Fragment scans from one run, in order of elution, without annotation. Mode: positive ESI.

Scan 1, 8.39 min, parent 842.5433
strong (>30%): 184.0734
medium (5-30%): 842.5510 825.5399 823.5287 822.5328 807.5262 785.4357 572.2588 462.3028 387.2036 347.1473 339.2849 244.1031 203.1307 186.0724 185.0747 151.1126 105.0684
weak (<5%): 826.4578 674.2385 612.4565 522.2576 518.9783 442.1945 403.1715 273.1769 258.1609 215.0729

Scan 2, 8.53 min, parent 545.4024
strong (>30%): 545.4016
medium (5-30%): 512.3334 493.4159 417.7740 399.3089 387.8726 373.2114 373.0770 371.9299 349.3097 313.2649 311.2136 299.1949 290.0002 285.1024 274.9571 269.0429 266.0970 254.0791 249.1445 241.0750 239.0884 226.0721 224.0859 187.1449 149.0960 137.0135 104.9970

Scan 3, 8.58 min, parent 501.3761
strong (>30%): 501.3735
medium (5-30%): 499.2261 462.3325 459.2091 459.1622 457.1582 418.1804 356.2617 352.1614 333.2846 317.1754 313.2755 276.9483 275.1517 249.9924 239.1160 235.8933 185.9937 175.0289 167.0791 161.1030 142.9470
weak (<5%): 499.3752 406.1183 382.9904 382.9127

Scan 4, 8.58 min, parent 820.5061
strong (>30%): 820.5095 762.4421 637.4357 184.0739
medium (5-30%): 818.4774 804.5848 804.5051 761.4324 639.4623 636.4226 635.4200 610.4016 480.3409 468.1035 456.2618 421.3408 419.3278 408.2845 407.3130 329.1748 317.2426 313.2846 297.1595 238.0813 224.1246 215.1542 185.0823 71.0066

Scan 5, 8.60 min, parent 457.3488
strong (>30%): 457.3474
medium (5-30%): 455.3535 455.3154 433.2444 426.3499 411.2218 362.3129 355.1595 343.2138 337.2099 319.1894 315.1959 315.1536 313.2719 312.1857 303.8098 258.7679 251.1378 250.1402 225.0547 213.0515 206.0506 184.0777 175.0025 143.0825 114.0911 108.0911 81.0060

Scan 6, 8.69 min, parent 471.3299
strong (>30%): 471.3308
medium (5-30%): 469.2533 445.5168 431.1995 363.1737 342.2981 307.3303 307.1065 253.9370 252.0463 251.0439 230.1405 204.1181 190.1649 187.1316 109.1001 105.0746 95.0538 76.9382

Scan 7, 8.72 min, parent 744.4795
strong (>30%): 184.0735
medium (5-30%): 744.4851 605.5349 605.4518 602.5255 584.2321 560.4739 461.2820 431.2032 414.2995 402.1226 398.0867 364.2569 313.2827 285.1765 261.8245 242.2804 239.2330 215.0263 186.0751 185.0764 164.0075 157.0989 146.9075 125.0037 123.9234 123.0399 104.1048

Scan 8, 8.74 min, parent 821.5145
strong (>30%): 184.0733
medium (5-30%): 819.6013 819.4978 806.5469 805.5045 777.4041 770.5687 764.4448 763.4512 762.4185 761.4286 684.4031 677.4678 643.4977 639.4517 638.4347 637.4448 637.3053 567.4505 341.3014 263.2446 255.1861 234.1348 185.0750 162.0505 126.9332 119.0290 86.0990

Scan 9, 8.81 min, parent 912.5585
strong (>30%): 185.0813 184.0731
medium (5-30%): 912.5561 910.5573 910.5121 909.5461 882.6013 877.5415 876.5389 869.5571 803.3630 744.4189 689.4628 680.4210 676.4865 657.4987 654.4721 652.5295 599.4749 568.2375 559.5144 530.0273 496.4987 496.1710 466.2950 366.6776 321.2885 200.8537

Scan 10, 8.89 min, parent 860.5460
strong (>30%): 184.0732
medium (5-30%): 860.5470 858.5848 857.5687 856.5616 842.5938 822.5787 803.4754 741.4443 323.1904 185.0744 183.8017 148.0179
weak (<5%): 858.5107 819.4780 748.4269 625.2296 395.3548 341.3055 313.2674 291.2034 233.1597 186.0736 145.0606 123.0377 87.1013 87.0455 86.0949

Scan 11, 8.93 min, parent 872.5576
strong (>30%): 184.0737
medium (5-30%): 872.5567 870.5884 869.5234 854.5594 852.5803 848.4954 817.4428 691.4985 689.4960 684.4867 669.4877 667.1803 592.4139 558.4707 554.9764 506.3609 500.2972 478.3259 457.2985 341.3026 285.2871 222.0908 215.1078 185.0782 171.1193 131.0830 124.9977

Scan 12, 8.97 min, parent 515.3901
strong (>30%): 515.3917
medium (5-30%): 512.4999 495.1748 481.2431 475.2180 462.8412 455.0991 418.1031 404.3257 293.9096 285.2904 282.9784 274.2654 255.2338 252.0616 217.1037 195.1364 187.1585 185.0812 184.0738 177.0148 166.0862 143.0112 138.0579 135.1168 134.9992 107.0828 89.0093

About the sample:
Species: Mus musculus
Acquired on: maXis
Sex: female
Extract: ethanol-water (9:1)
Method: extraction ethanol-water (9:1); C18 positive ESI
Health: healthy
Genotype: germ free
Project: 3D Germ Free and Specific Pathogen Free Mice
